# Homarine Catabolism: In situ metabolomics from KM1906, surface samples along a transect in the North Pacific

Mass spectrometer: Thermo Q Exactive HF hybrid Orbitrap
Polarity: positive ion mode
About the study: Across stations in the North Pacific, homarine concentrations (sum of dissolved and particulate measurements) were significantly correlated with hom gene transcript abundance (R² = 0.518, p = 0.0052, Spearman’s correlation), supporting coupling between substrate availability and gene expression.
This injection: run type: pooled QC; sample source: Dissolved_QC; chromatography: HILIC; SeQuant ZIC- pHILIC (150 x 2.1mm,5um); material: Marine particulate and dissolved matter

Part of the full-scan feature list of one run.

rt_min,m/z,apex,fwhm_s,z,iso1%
4.63,137.108,2.3e4,38,-,-
4.63,482.406,2.1e4,9,-,-
4.63,423.359,1.8e4,11,-,-
4.65,154.119,5.2e4,22,-,-
4.65,314.147,3.4e4,161,-,-
4.65,424.363,3.1e4,62,-,-
4.65,105.070,2.7e4,91,-,-
4.65,153.128,2.2e4,12,-,-
4.65,213.094,1.8e4,25,-,-
4.66,319.055,3.4e4,37,-,-
4.66,170.154,2.6e4,56,-,-
4.66,101.060,2.4e4,30,-,-
4.66,182.082,2.4e4,31,-,-
4.66,337.330,2.2e4,17,-,-
4.66,77.039,1.9e4,9,-,-
4.68,97.017,3.4e4,14,-,-
4.68,151.110,3.0e4,13,-,-
4.68,165.139,2.1e4,5,-,-
4.68,350.327,2.0e4,10,-,-
4.68,200.201,1.9e4,9,-,-
4.70,256.264,8.8e4,151,-,-
4.70,277.922,4.5e4,25,-,-
4.70,148.994,4.0e4,27,-,-
4.70,197.097,3.8e4,47,-,-
4.70,268.104,3.7e4,31,-,-
4.70,239.149,2.8e4,38,-,-
4.70,403.917,2.5e4,11,-,-
4.70,681.485,2.4e4,52,-,-
4.70,362.900,2.4e4,17,-,-
4.70,148.040,2.0e4,11,-,-
4.70,183.018,1.9e4,24,-,-
4.71,240.143,8.7e4,95,-,-
4.71,192.945,5.7e4,26,-,-
4.71,188.948,3.5e4,40,-,-
4.71,227.535,2.3e4,28,-,-
4.71,236.074,2.2e4,16,-,-
4.71,133.064,2.0e4,30,-,-
4.71,81.071,1.8e4,14,-,-
4.73,151.092,4.9e4,21,-,-
4.73,198.113,2.3e4,13,-,-
4.73,255.232,2.0e4,17,-,-
4.74,275.278,2.4e4,58,-,-
4.74,226.108,2.2e4,22,-,-
4.74,204.066,2.2e4,9,-,-
4.74,71.069,2.1e4,10,-,-
4.74,140.046,2.0e4,10,-,-
4.74,202.108,1.8e4,9,-,-
4.76,189.066,9.8e4,42,-,-
4.76,128.071,5.3e4,82,-,-
4.76,340.349,3.2e4,152,-,-
4.76,229.073,2.1e4,7,-,-
4.76,242.223,1.9e4,6,-,-
4.76,184.002,1.9e4,10,-,-
4.76,124.112,1.8e4,5,-,-
4.77,358.234,3.3e4,75,-,-
4.77,437.346,2.4e4,18,-,-
4.77,135.117,1.9e4,5,-,-
4.79,82.053,3.2e4,56,-,-
4.79,258.280,2.6e4,25,-,-
4.79,102.059,2.6e4,25,-,-
4.80,135.097,8.7e4,14,-,-
4.80,97.042,6.2e4,26,-,-
4.80,212.212,2.7e4,38,-,-
4.80,415.212,2.2e4,19,-,-
4.80,186.149,2.1e4,6,-,-
4.82,142.086,3.1e4,16,-,-
4.82,210.930,2.6e4,31,-,-
4.82,460.270,2.2e4,7,-,-
4.82,476.302,2.0e4,14,-,-
4.84,432.239,2.5e4,29,-,-
4.84,399.359,2.1e4,11,-,-
4.84,447.348,2.0e4,13,-,-
4.84,389.216,2.0e4,20,-,-
4.84,227.531,1.8e4,6,-,-
4.85,180.096,4.0e4,28,-,-
4.87,312.230,5.9e4,46,-,-
4.87,146.081,5.7e4,92,-,-
4.87,133.084,4.3e4,29,-,-
4.87,120.056,3.0e4,16,-,-
4.87,369.135,2.7e4,26,-,-
4.88,126.066,2.9e4,59,-,-
4.88,194.959,2.9e4,24,-,-
4.88,437.374,2.8e4,35,-,-
4.88,140.986,2.4e4,38,-,-
4.88,138.066,2.1e4,11,-,-
4.88,108.045,2.1e4,26,-,-
4.90,226.160,4.0e4,17,-,-
4.90,84.056,3.1e4,18,-,-
4.90,356.280,2.7e4,78,-,-
4.90,148.112,2.5e4,30,-,-
4.90,382.131,2.1e4,10,-,-
4.90,137.057,1.9e4,4,-,-
4.91,228.232,3.9e4,81,-,-
4.91,97.051,3.7e4,30,-,-
4.91,210.029,3.2e4,192,-,-
4.91,166.966,3.0e4,122,-,-
4.91,318.301,2.8e4,31,-,-
4.91,183.010,2.7e4,108,-,-
4.91,138.092,2.6e4,11,-,-
4.91,116.053,2.6e4,29,-,-
4.91,110.061,2.5e4,20,-,-
4.91,84.045,2.3e4,6,-,-
4.91,380.338,2.0e4,14,-,-
4.91,147.056,1.8e4,5,-,-
4.93,141.114,8.9e4,27,-,-
4.93,134.090,7.7e4,32,-,-
4.93,75.094,2.3e4,41,-,-
4.93,227.535,2.1e4,7,-,-
4.93,180.102,2.1e4,20,-,-
4.95,135.097,9.7e4,21,-,-
4.95,182.109,4.7e4,25,-,-
4.95,372.347,1.9e4,10,-,-
4.96,153.077,2.5e4,27,-,-
4.96,344.299,1.8e4,8,-,-
4.98,124.112,2.7e4,8,-,-
4.99,113.079,2.0e4,10,-,-
5.01,239.081,2.0e4,21,-,-
5.01,170.997,1.9e4,5,-,-
5.01,184.002,1.8e4,7,-,-
5.02,236.074,2.7e4,15,-,-
5.02,112.087,2.5e4,55,-,-
5.02,423.359,2.3e4,22,-,-
5.02,131.082,2.2e4,6,-,-
5.02,200.238,2.0e4,15,-,-
5.02,125.096,2.0e4,18,-,-
5.04,460.270,2.4e4,10,-,-
5.04,140.986,2.1e4,16,-,-
5.04,133.064,2.0e4,20,-,-
5.04,250.051,1.9e4,14,-,-
5.07,340.349,2.9e4,28,-,-
5.07,196.957,2.8e4,24,-,-
5.07,138.092,1.8e4,7,-,-
5.07,167.045,1.8e4,10,-,-
5.08,202.217,2.4e4,8,-,-
5.08,213.114,2.3e4,16,-,-
5.08,369.429,2.1e4,24,-,-
5.08,272.222,2.0e4,12,-,-
5.08,186.113,2.0e4,11,-,-
5.08,65.027,2.0e4,17,-,-
5.10,81.071,2.3e4,13,-,-
5.10,394.353,2.2e4,9,-,-
5.12,166.086,5.3e4,39,-,-
5.12,235.081,2.0e4,11,-,-
5.12,367.332,1.9e4,8,-,-
5.13,60.058,3.9e4,59,-,-
5.15,133.134,2.9e4,99,-,-
5.15,229.073,2.2e4,12,-,-
5.15,248.164,2.1e4,6,-,-
5.15,381.384,1.8e4,17,-,-
5.16,104.037,3.5e4,120,-,-
5.16,135.117,2.3e4,6,-,-
5.18,120.081,3.2e4,31,-,-
5.18,101.060,1.9e4,14,-,-
5.18,158.097,1.8e4,7,-,-
5.19,344.316,3.3e4,114,-,-
5.19,134.118,2.7e4,13,-,-
5.19,139.112,2.3e4,11,-,-
5.19,208.021,2.3e4,22,-,-
5.21,127.051,9.4e4,46,-,-
5.22,182.081,2.6e4,11,-,-
5.22,332.150,2.5e4,36,-,-
5.22,264.160,2.4e4,83,-,-
5.22,492.406,2.3e4,11,-,-
5.22,203.184,2.1e4,37,-,-
5.22,318.301,1.8e4,6,-,-
5.22,83.086,1.8e4,6,-,-
5.22,169.086,1.8e4,8,-,-
5.24,370.296,2.2e4,7,-,-
5.24,322.296,2.2e4,6,-,-
5.24,350.327,2.2e4,18,-,-
5.24,278.203,2.1e4,15,-,-
5.24,79.042,2.0e4,6,-,-
5.25,84.064,7.5e4,222,-,-
5.25,98.090,6.7e4,5,-,-
5.25,127.125,5.0e4,22,-,-
5.25,324.217,4.4e4,29,-,-
5.25,222.950,3.6e4,55,-,-
5.25,460.270,2.8e4,11,-,-
5.25,170.154,2.5e4,19,-,-
5.25,155.107,2.2e4,11,-,-
5.25,399.359,2.1e4,16,-,-
5.25,148.039,2.0e4,6,-,-
5.27,425.267,3.8e4,59,-,-
5.27,186.186,3.1e4,29,-,-
5.27,191.164,3.0e4,73,-,-
5.27,536.166,3.0e4,4,-,-
5.27,98.061,2.9e4,50,-,-
5.27,123.081,2.6e4,8,-,-
5.27,262.238,2.6e4,24,-,-
5.27,126.075,2.4e4,26,-,-
5.27,202.964,2.0e4,14,-,-
5.28,476.302,2.5e4,6,-,-
5.28,113.079,2.2e4,8,-,-
5.28,437.346,2.2e4,19,-,-
5.28,127.075,2.0e4,5,-,-
5.28,116.053,2.0e4,13,-,-
5.28,185.165,1.9e4,15,-,-
5.30,334.311,3.1e4,21,-,-
5.30,474.894,2.8e4,34,-,-
5.30,344.299,2.8e4,16,-,-
5.30,208.121,2.6e4,12,-,-
5.30,184.108,2.5e4,17,-,-
5.30,182.191,2.3e4,37,-,-
5.30,327.078,2.2e4,22,-,-
5.30,180.102,1.9e4,6,-,-
5.31,117.066,3.6e4,34,-,-
5.31,239.149,2.8e4,12,-,-
5.31,76.076,2.4e4,8,-,-
5.31,452.395,2.3e4,9,-,-
5.31,147.056,1.9e4,11,-,-
5.33,98.091,7.0e4,5,-,-
5.33,258.207,3.6e4,140,-,-
5.33,312.041,3.6e4,86,-,-
5.33,228.123,3.2e4,9,-,-
5.33,133.106,3.0e4,6,-,-
5.33,302.306,2.6e4,69,-,-
5.33,205.086,2.6e4,47,-,-
5.34,208.128,8.9e4,273,-,-
5.34,709.516,4.6e4,28,-,-
5.34,202.144,4.3e4,19,-,-
5.34,438.379,4.2e4,29,-,-
5.34,137.108,3.3e4,32,-,-
5.34,330.264,3.1e4,20,-,-
5.34,186.197,3.1e4,32,-,-
5.34,61.049,3.0e4,17,-,-
5.34,169.123,3.0e4,101,-,-
5.34,248.164,2.9e4,8,-,-
5.34,236.074,2.8e4,13,-,-
5.34,109.077,2.8e4,45,-,-
5.34,145.097,2.4e4,23,-,-
5.34,161.093,2.4e4,24,-,-
5.34,159.157,2.0e4,13,-,-
5.36,153.077,2.7e4,6,-,-
5.38,167.045,3.0e4,7,-,-
5.38,288.254,3.0e4,175,-,-
5.38,213.094,2.4e4,11,-,-
5.38,145.979,1.9e4,16,-,-
5.39,164.971,7.9e4,47,-,-
5.39,332.280,4.1e4,17,-,-
5.39,216.196,3.2e4,23,-,-
5.39,148.112,3.1e4,8,-,-
5.39,125.082,2.9e4,37,-,-
5.39,140.959,2.7e4,14,-,-
5.39,215.164,2.2e4,12,-,-
5.39,124.112,1.9e4,18,-,-
5.41,132.066,6.7e4,23,-,-
5.41,453.369,4.6e4,17,-,-
5.41,292.014,3.8e4,13,-,-
5.41,68.050,3.0e4,12,-,-
5.44,288.290,6.8e4,31,-,-
5.44,106.053,4.7e4,80,-,-
5.44,134.118,3.2e4,10,-,-
5.44,167.107,3.0e4,26,-,-
5.44,153.066,2.4e4,9,-,-
5.45,239.149,4.6e4,8,-,-
5.45,105.034,3.6e4,77,-,-
5.45,357.968,3.3e4,43,-,-
5.45,167.987,3.0e4,13,-,-
5.45,211.170,2.7e4,120,-,-
5.47,214.180,3.5e4,47,-,-
5.47,84.056,3.0e4,13,-,-
5.48,195.088,4.5e4,100,-,-
5.48,366.373,4.2e4,13,-,-
5.48,128.107,3.4e4,5,-,-
5.50,96.056,5.0e4,10,-,-
5.50,208.170,4.3e4,40,-,-
5.50,243.207,3.5e4,6,-,-
5.50,82.053,3.1e4,9,-,-
5.50,90.056,2.5e4,6,-,-
5.51,680.481,5.7e4,51,-,-
5.51,141.162,5.1e4,20,-,-
5.51,116.127,5.0e4,38,-,-
5.51,196.108,3.8e4,19,-,-
5.51,91.042,3.7e4,40,-,-
5.51,284.295,3.2e4,8,-,-
5.51,225.033,2.9e4,5,-,-
5.51,193.134,2.5e4,7,-,-
5.53,359.205,4.2e4,6,-,-
5.53,411.990,2.3e4,12,-,-
5.53,100.040,2.0e4,8,-,-
5.54,93.041,8.0e4,404,-,-
5.54,165.991,7.0e4,183,-,-
5.54,119.061,6.9e4,32,-,-
5.54,271.275,4.6e4,80,-,-
5.54,117.111,3.1e4,5,-,-
5.54,123.506,2.7e4,20,-,-
5.54,432.239,2.7e4,13,-,-
5.54,203.045,2.5e4,5,-,-
5.56,141.508,7.5e4,20,-,-
5.56,708.513,7.5e4,79,-,-
5.56,360.181,6.9e4,160,-,-
5.56,475.298,6.6e4,25,-,-
5.56,419.316,5.3e4,60,-,-
5.56,215.088,4.1e4,38,-,-
5.56,210.197,3.4e4,12,-,-
5.56,178.123,3.4e4,6,-,-
5.56,288.254,3.4e4,12,-,-
5.56,123.461,2.2e4,9,-,-
5.57,140.642,7.7e4,30,-,-
5.57,273.127,4.5e4,30,-,-
5.57,227.530,4.4e4,31,-,-
5.57,181.122,4.0e4,12,-,-
5.57,166.086,3.4e4,6,-,-
5.59,388.212,9.1e4,48,-,-
5.59,290.269,8.6e4,235,-,-
5.59,384.359,5.4e4,40,-,-
5.59,89.060,4.2e4,12,-,-
5.59,188.128,4.1e4,24,-,-
5.59,157.170,3.9e4,44,-,-
5.59,113.079,3.6e4,31,-,-
5.61,164.136,4.3e4,45,-,-
5.61,216.095,3.3e4,22,-,-
5.62,474.894,3.2e4,7,-,-
5.64,73.085,4.7e4,9,-,-
5.64,131.082,4.0e4,31,-,-
5.64,302.306,3.5e4,27,-,-
5.65,166.050,7.5e4,45,-,-
5.65,493.328,6.4e4,97,-,-
5.65,78.035,5.7e4,20,-,-
5.65,227.212,4.7e4,78,-,-
5.65,96.077,4.5e4,17,-,-
5.65,340.349,4.3e4,28,-,-
5.65,344.316,4.2e4,10,-,-
5.65,110.072,3.6e4,15,-,-
5.65,79.042,3.6e4,15,-,-
5.65,358.234,3.0e4,22,-,-
5.65,208.021,2.4e4,10,-,-
5.67,194.998,9.3e4,418,-,-
5.67,464.374,6.1e4,22,-,-
5.67,227.184,5.5e4,42,-,-
5.67,158.986,5.0e4,79,-,-
5.67,82.053,4.5e4,13,-,-
5.67,398.374,4.0e4,27,-,-
5.67,172.097,4.0e4,10,-,-
5.67,169.122,3.4e4,10,-,-
5.67,344.299,2.5e4,8,-,-
5.67,369.135,2.3e4,13,-,-
5.68,66.035,5.0e4,248,-,-
5.68,160.133,4.2e4,8,-,-
5.68,227.201,3.6e4,10,-,-
5.68,81.071,2.3e4,7,-,-
5.70,162.055,8.7e4,41,-,-
5.70,211.108,6.9e4,33,-,-
5.70,105.034,4.7e4,22,-,-
5.70,230.175,4.6e4,40,-,-
5.70,438.379,4.0e4,34,-,-
5.70,332.186,4.0e4,32,-,-
5.70,330.264,3.8e4,17,-,-
5.70,357.968,3.4e4,28,-,-
5.71,324.217,6.1e4,9,-,-
5.71,354.052,3.7e4,13,-,-
5.73,432.388,4.4e4,41,-,-
5.73,420.333,3.0e4,31,-,-
5.73,138.091,2.6e4,73,-,-
5.74,536.166,3.1e4,44,-,-
5.74,148.112,2.8e4,74,-,-
5.76,261.243,3.5e4,18,-,-
5.76,227.533,3.1e4,20,-,-
5.76,136.076,2.4e4,15,-,-
5.77,258.207,4.0e4,57,-,-
5.77,114.067,3.9e4,19,-,-
5.77,210.029,3.6e4,63,-,-
5.77,428.277,2.5e4,6,-,-
5.77,287.952,2.3e4,9,-,-
5.79,209.154,4.5e4,49,-,-
5.79,268.155,3.5e4,89,-,-
5.79,217.061,2.8e4,19,-,-
5.79,337.329,2.7e4,23,-,-
5.79,664.461,2.7e4,53,-,-
5.79,154.123,2.6e4,29,-,-
5.79,77.039,2.5e4,7,-,-
5.79,193.159,2.5e4,36,-,-
5.81,340.268,1.0e5,306,-,-
5.81,243.207,4.0e4,19,-,-
5.81,316.285,3.8e4,188,-,-
5.81,199.181,3.1e4,89,-,-
5.81,144.928,2.7e4,22,-,-
5.81,299.258,2.6e4,15,-,-
5.81,97.017,2.4e4,8,-,-
5.81,81.071,2.3e4,32,-,-
5.81,182.190,2.3e4,31,-,-
5.82,117.066,2.2e4,8,-,-
5.82,84.057,2.1e4,12,-,-
5.82,165.139,2.1e4,31,-,-
5.84,112.087,3.0e4,35,-,-
5.84,284.295,2.9e4,39,-,-
5.84,663.455,2.8e4,51,-,-
5.84,186.185,2.4e4,9,-,-
5.85,109.076,3.5e4,45,-,-
5.85,73.085,3.1e4,90,-,-
5.85,286.117,2.8e4,44,-,-
5.85,101.060,2.8e4,15,-,-
5.85,170.998,2.7e4,6,-,-
5.85,437.375,2.6e4,9,-,-
5.85,137.107,2.5e4,49,-,-
5.85,188.071,2.5e4,41,-,-
5.85,182.118,2.2e4,16,-,-
5.87,102.067,5.8e4,27,-,-
5.87,225.033,5.3e4,20,-,-
5.87,116.053,2.8e4,36,-,-
